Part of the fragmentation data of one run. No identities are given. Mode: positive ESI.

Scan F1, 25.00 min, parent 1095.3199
Vs (>70%)	1077.906,1076.744,1052.293
S (30-70%)	1075.808,1065.828,1043.680,1036.666,961.106,958.826,950.618,641.483
M (10-30%)	1057.701,1022.177,994.732,957.777,851.374,691.504,479.162

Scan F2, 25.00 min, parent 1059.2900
Vs (>70%)	357.088,356.101
S (30-70%)	432.110,431.102,359.076,358.073,355.081,283.097,282.139,281.131
M (10-30%)	506.163,505.190,504.200,430.084,429.092,343.088,269.078,267.000

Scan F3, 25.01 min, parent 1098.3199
Vs (>70%)	1079.946
S (30-70%)	1080.874,1075.812,1037.899,992.095,915.698,914.782
M (10-30%)	1054.745,1038.944,978.923,939.962,911.908,843.483,795.925,711.641,644.955,517.514,303.292

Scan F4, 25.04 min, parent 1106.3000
Vs (>70%)	1088.046,905.370,894.193,829.781
S (30-70%)	1088.789,1076.857,1074.866,1073.065,1070.767,1049.815,1045.946,1011.901,974.054,964.032,873.637,809.844,699.585,263.010

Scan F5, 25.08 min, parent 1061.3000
Vs (>70%)	221.084,149.045
S (30-70%)	1059.138,1046.216,1045.220,361.029,358.068,357.068,356.070,343.013,301.058,299.064,283.049,282.054,281.049,227.040,225.043,223.081

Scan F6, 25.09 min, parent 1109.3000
Vs (>70%)	1074.882
S (30-70%)	1090.923
M (10-30%)	1092.309,1077.823,1076.923,1075.885,1062.753,1050.574,1049.701,1048.359,1021.795,995.090,936.397,723.658
W (<10%)	1093.013,1079.653,869.960,805.531

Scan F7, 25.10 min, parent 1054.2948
Vs (>70%)	355.070,281.051,221.084,149.045
S (30-70%)	415.037,359.028,356.070,341.018,299.061,285.010,225.043
M (10-30%)	416.033,360.029,300.061,282.051,266.999,239.094,222.084

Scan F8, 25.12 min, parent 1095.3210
Vs (>70%)	1078.824,1036.791,1034.985,693.698
S (30-70%)	1082.291,1079.637,1077.791,1046.955,1037.825,878.533,827.783,771.799,754.623,677.490,613.627,465.445
M (10-30%)	1012.403,684.792

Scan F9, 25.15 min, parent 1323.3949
Vs (>70%)	237.079
M (10-30%)	238.080,223.063
W (<10%)	1308.844,947.741,826.605,670.473,507.459,348.122,311.097,249.103,207.070,163.062

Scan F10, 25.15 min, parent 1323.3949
Vs (>70%)	1274.184
M (10-30%)	1273.407,1052.144
W (<10%)	1051.249

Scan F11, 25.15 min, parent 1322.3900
Vs (>70%)	1273.141
M (10-30%)	1272.065,1051.211
W (<10%)	829.089

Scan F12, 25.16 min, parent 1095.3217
Vs (>70%)	1077.926
S (30-70%)	1079.146,1076.849
M (10-30%)	1075.867,1067.146,1061.300,1060.601,1037.931,1036.829,1036.004,1034.807,996.971,980.034,976.951,950.097,934.305,751.788,528.244

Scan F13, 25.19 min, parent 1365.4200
Vs (>70%)	1347.949,1292.156,1039.939
S (30-70%)	1329.519,1328.907,1327.999,1318.632,1016.646,987.951,669.432
M (10-30%)	1338.186,1309.945,1305.419,1170.177,1148.183,1037.853,660.229,386.869

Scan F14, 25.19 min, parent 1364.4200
Vs (>70%)	1347.269,1345.818,1303.954,944.641
S (30-70%)	1336.814,1328.221,1320.311,1302.844,1290.071,1276.137,1178.880,1065.895,1048.062,1015.921,949.758,856.802
M (10-30%)	1307.408,696.746

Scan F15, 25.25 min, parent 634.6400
Vs (>70%)	265.272,264.269
M (10-30%)	616.637,283.282,282.279,266.276,253.272,252.268
W (<10%)	634.643,369.392,368.389,284.285,254.275

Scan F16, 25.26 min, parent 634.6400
Vs (>70%)	616.597
S (30-70%)	265.235,264.246
M (10-30%)	615.752,604.617,266.244
W (<10%)	617.316,603.732,369.367,368.372,283.262,282.237

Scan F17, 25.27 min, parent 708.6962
Vs (>70%)	691.418,650.553,632.781
S (30-70%)	690.511
M (10-30%)	681.584,673.631,603.607,411.358,409.468
W (<10%)	699.370,674.790,672.689,649.261,648.501,523.590,508.397,341.234,227.191

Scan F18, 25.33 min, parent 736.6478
Vs (>70%)	463.356,439.361
S (30-70%)	719.433,575.489,491.379,437.347
M (10-30%)	701.495,603.509,549.449,547.452,519.409,465.367
W (<10%)	521.416,493.397,263.191

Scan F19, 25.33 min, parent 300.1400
Vs (>70%)	283.190,282.258
M (10-30%)	280.870,266.147,265.264,252.160,239.987,200.123,188.793,180.139,179.075
W (<10%)	254.251,241.045,207.061,159.052,153.969,119.069,113.949

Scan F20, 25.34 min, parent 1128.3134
Vs (>70%)	355.070,341.018,281.051,221.084,149.045
S (30-70%)	359.029,356.070,342.019,299.062,285.010,239.095,225.043
M (10-30%)	415.036,360.029,282.051,266.999,207.032,147.065

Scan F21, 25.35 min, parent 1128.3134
Vs (>70%)	429.042,355.068
S (30-70%)	430.058,356.080,340.989
M (10-30%)	504.083,503.072,341.983,324.967,282.007,281.055,267.001
W (<10%)	358.918,325.979,299.140,295.093,285.081,268.035

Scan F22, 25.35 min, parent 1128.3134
Vs (>70%)	355.070,341.018,281.051,221.084,149.045
S (30-70%)	415.037,359.029,299.062,285.010,239.095,225.043
M (10-30%)	429.089,400.984,344.976,326.966,266.999,207.032,147.066

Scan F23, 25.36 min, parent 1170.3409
Vs (>70%)	1153.000
S (30-70%)	1096.646
M (10-30%)	1132.784,1121.898,793.350,573.306,301.249
W (<10%)	1154.081

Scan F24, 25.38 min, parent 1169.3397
Vs (>70%)	1146.779,1048.021,1015.774
S (30-70%)	1133.485,1037.621,783.674
M (10-30%)	1136.022,905.933

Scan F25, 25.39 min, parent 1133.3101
Vs (>70%)	221.084,149.045
S (30-70%)	361.027,359.029,357.067,356.071,355.070,343.016,342.017,341.017,301.059,299.062,283.048,282.052,281.051,227.040,225.043,223.081

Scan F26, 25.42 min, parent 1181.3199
Vs (>70%)	1164.230,1162.641,1121.948
S (30-70%)	1163.545,1142.518,1128.551,1121.050,1001.458,755.812,687.366,625.690
M (10-30%)	1150.957,1145.106,1123.105,1045.201,860.618,646.585,584.626

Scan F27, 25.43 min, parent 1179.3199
Vs (>70%)	1160.786
S (30-70%)	1075.552,1066.389
M (10-30%)	1162.262,1159.681,1152.680,1142.856,1119.492,1118.070,1091.151,1063.411,1060.559,1006.066,928.638,851.010,823.196,721.354,376.437

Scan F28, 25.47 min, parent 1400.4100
Vs (>70%)	1351.217
M (10-30%)	1350.462
W (<10%)	1349.274,1129.261,1128.252

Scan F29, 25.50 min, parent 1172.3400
Vs (>70%)	1153.873
S (30-70%)	1009.215,919.806,902.099,734.673
M (10-30%)	1126.199,1011.863,972.269,595.592,563.544

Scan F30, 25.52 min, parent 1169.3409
Vs (>70%)	1152.990
S (30-70%)	1152.047,1124.149,1108.366,956.013,910.109,850.604,837.688,778.415,749.703
M (10-30%)	1154.521,1145.666,1118.955,1113.803,1034.847,973.769,843.588,814.952

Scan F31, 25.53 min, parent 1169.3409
Vs (>70%)	1150.944,1122.465,1109.001,1106.992,1053.076
S (30-70%)	1151.790,1139.555,1120.735,1111.926,1109.974,1078.814,1050.813,1024.499,993.785,938.965,823.566,291.057
M (10-30%)	1080.971

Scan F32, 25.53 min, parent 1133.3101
Vs (>70%)	221.084,149.045
S (30-70%)	361.027,359.029,357.068,356.071,355.069,343.015,342.017,341.017,299.061,283.048,282.052,281.051,225.042,223.080,222.085
M (10-30%)	301.058

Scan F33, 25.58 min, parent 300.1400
Vs (>70%)	283.134
S (30-70%)	282.237,240.020,152.916
M (10-30%)	263.897,203.226,179.088,146.933,141.075,128.998
W (<10%)	266.142,254.180,195.133,189.021,169.030,168.098,108.000,85.109

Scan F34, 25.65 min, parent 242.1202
Vs (>70%)	181.983
S (30-70%)	224.172
M (10-30%)	225.268,182.955
W (<10%)	214.190,200.011,199.241,184.957,183.998,181.119,160.179

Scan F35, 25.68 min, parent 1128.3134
Vs (>70%)	355.069,341.018,281.051,221.085,149.045
S (30-70%)	415.036,359.028,356.070,342.018,299.062,285.010,239.096,225.043
M (10-30%)	1111.851,1110.839,360.029,282.052,266.998

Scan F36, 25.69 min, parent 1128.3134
Vs (>70%)	359.029,355.070,341.017,281.051,221.084
S (30-70%)	415.037,299.062,285.009,239.095,225.043,149.045
M (10-30%)	1110.835,429.089,400.984,344.976,326.965,266.999,207.032

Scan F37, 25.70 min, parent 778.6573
Vs (>70%)	237.043
S (30-70%)	271.048,253.038,239.059,221.049
M (10-30%)	654.614,491.340,481.420,479.409,255.053,243.018,227.023,209.011,193.016
W (<10%)	706.662,480.794,480.410,225.006

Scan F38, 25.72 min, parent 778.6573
Vs (>70%)	743.566
M (10-30%)	761.587,760.593
W (<10%)	731.528

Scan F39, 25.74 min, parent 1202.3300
Vs (>70%)	355.070,221.084
S (30-70%)	429.087,359.028,341.018,299.062,281.051,225.043,149.045
M (10-30%)	415.037,400.984,285.009,267.000,239.096,147.065
W (<10%)	1125.266,672.321,475.005

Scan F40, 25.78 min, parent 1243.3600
Vs (>70%)	1225.875,1224.843
S (30-70%)	1208.789,888.716
M (10-30%)	1227.104,1189.020,551.102
W (<10%)	1110.641,1052.764,978.915,727.868,313.315

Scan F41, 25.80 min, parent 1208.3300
Vs (>70%)	431.012
S (30-70%)	506.113,505.099,433.161,432.065,430.019,428.971,357.042,356.118,355.074,342.984,341.047,283.028,280.970
M (10-30%)	507.168,504.109,359.113,358.090

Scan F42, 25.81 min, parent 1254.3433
Vs (>70%)	1246.892
S (30-70%)	1211.243,1209.909,1197.629,1140.577,936.904,799.039
M (10-30%)	1238.410,1220.810,1192.951,1160.166,1131.955,1126.927,1119.277,1086.724,1081.132,997.348,354.692

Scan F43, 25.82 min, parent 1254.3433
Vs (>70%)	1237.138,1236.390
S (30-70%)	1224.027,1208.905,1161.558
M (10-30%)	1212.922,1209.945,1203.727,1194.815,1193.368,1169.002,1167.798,1163.971,1061.662,1043.982,1033.076,1025.996,486.392

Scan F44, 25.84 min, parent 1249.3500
Vs (>70%)	1231.847,1231.003
S (30-70%)	1200.351,1189.533
M (10-30%)	1214.725,1213.788,1211.725,1208.479,1191.456,1187.424,1182.087,1162.278,1146.797,1115.049,1022.226,901.572,632.559,430.300

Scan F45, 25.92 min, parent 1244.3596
Vs (>70%)	1226.953
S (30-70%)	1227.923
M (10-30%)	1209.470,1202.810,1185.219,924.078
W (<10%)	1205.897,1190.160,1189.297,1185.954,1148.955,1113.764,1111.643,948.021,910.621,789.614,744.680,405.122

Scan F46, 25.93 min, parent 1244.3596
Vs (>70%)	1226.925,1225.966
M (10-30%)	1225.331,1208.614,1198.939,1156.399
W (<10%)	1227.882,1212.638,1201.225,1186.507,1183.942,1151.842,1121.432,1112.340,1050.129,1049.409,995.858,812.382

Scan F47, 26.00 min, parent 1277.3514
Vs (>70%)	355.070,281.051,225.043,221.084,149.045
S (30-70%)	359.028,341.017,299.061,285.010,239.095
M (10-30%)	415.037,400.984,356.071,282.050,266.998,222.086,207.032,147.065

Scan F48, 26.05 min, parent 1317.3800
Vs (>70%)	1299.062
S (30-70%)	1281.896,1258.028,1184.804,1044.901,990.948
M (10-30%)	1297.920,1266.978,1264.586,1256.945,1229.570,1197.375,1160.877,1153.879,1046.962,883.022,397.328,357.183

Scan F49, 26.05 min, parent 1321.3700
Vs (>70%)	1303.259,1008.624,495.176
S (30-70%)	1282.949,1261.764,937.586,872.277
M (10-30%)	1302.439,1189.047,1034.342,298.856

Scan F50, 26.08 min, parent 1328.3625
Vs (>70%)	1270.012,1073.225
S (30-70%)	1310.919,1302.488,1294.391,1254.882,1206.888,1045.538,1017.633,877.407
M (10-30%)	1312.899,1311.656,1310.020,1157.058,1143.655,1047.967,910.563,817.537

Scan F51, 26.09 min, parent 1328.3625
Vs (>70%)	1269.002,1263.045,1177.710,1161.145,1095.790
S (30-70%)	1311.100,1310.007,1287.692,1284.062,1267.089,1244.378,1211.815,1198.781,1166.136,989.723,922.116,795.818,369.112

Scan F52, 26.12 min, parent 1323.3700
Vs (>70%)	1306.117,1304.891
S (30-70%)	1274.263,1265.977,1255.733,974.951
M (10-30%)	1269.795,1261.557,1249.057,1237.217,1223.150,1208.806,1069.960,1049.324,955.131,915.545,655.380,365.200

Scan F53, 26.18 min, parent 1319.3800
Vs (>70%)	1300.837,1267.742,1260.027
S (30-70%)	1302.143,1222.937,1151.801,1084.660,903.599,530.131
M (10-30%)	1291.447,1268.888,1234.857,1187.813,1136.871,1034.161,982.381,925.282,866.827

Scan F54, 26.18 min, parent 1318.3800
Vs (>70%)	1299.822
M (10-30%)	1283.460,1274.095,1271.583,1260.361,1256.170,1253.145,1034.716,923.731
W (<10%)	1282.473,1270.977,1219.581,1179.358,1168.719,1001.908,847.403,728.658

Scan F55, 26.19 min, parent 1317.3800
Vs (>70%)	1299.120
S (30-70%)	1300.113
M (10-30%)	1315.109,1301.102,1229.331,1212.196,1185.016,1160.039,898.016,830.199
W (<10%)	1287.897,1266.943,1257.992,1175.058,1161.032,862.172,795.914,518.279

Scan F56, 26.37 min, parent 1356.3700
Vs (>70%)	431.071
S (30-70%)	505.159,432.153,430.131,429.149,358.067,357.037,356.064,355.077,342.966
M (10-30%)	507.106,504.073,433.094,359.086,342.090,341.038,327.927,283.084

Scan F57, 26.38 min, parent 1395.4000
Vs (>70%)	1377.333
S (30-70%)	1205.463,642.690
M (10-30%)	1310.614,1271.129,1070.411,1012.126,657.674
W (<10%)	1371.233,1327.819,841.059,761.422

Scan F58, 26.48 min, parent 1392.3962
Vs (>70%)	1375.887
S (30-70%)	1375.050,1373.041,1328.290
M (10-30%)	1356.089,1341.163,1336.050,1263.188,1250.686,1246.850,1146.779,1123.322,992.773
W (<10%)	1358.301,1331.244,1063.190

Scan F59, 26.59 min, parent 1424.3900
Vs (>70%)	428.967,354.970
S (30-70%)	503.062,340.947
M (10-30%)	324.975
W (<10%)	576.991,415.034,369.039,358.980,326.920,295.065

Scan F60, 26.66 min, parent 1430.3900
Vs (>70%)	149.045
S (30-70%)	913.732,435.411,361.026,341.018,301.062,300.060,299.064,282.053,281.051,226.042,225.043,221.084
M (10-30%)	975.516,707.364,453.040,392.784,355.065

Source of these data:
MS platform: LTQ Velos ETD
Run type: pooled QC
Method: LC-MS/MS lipidomics, positive mode
Study: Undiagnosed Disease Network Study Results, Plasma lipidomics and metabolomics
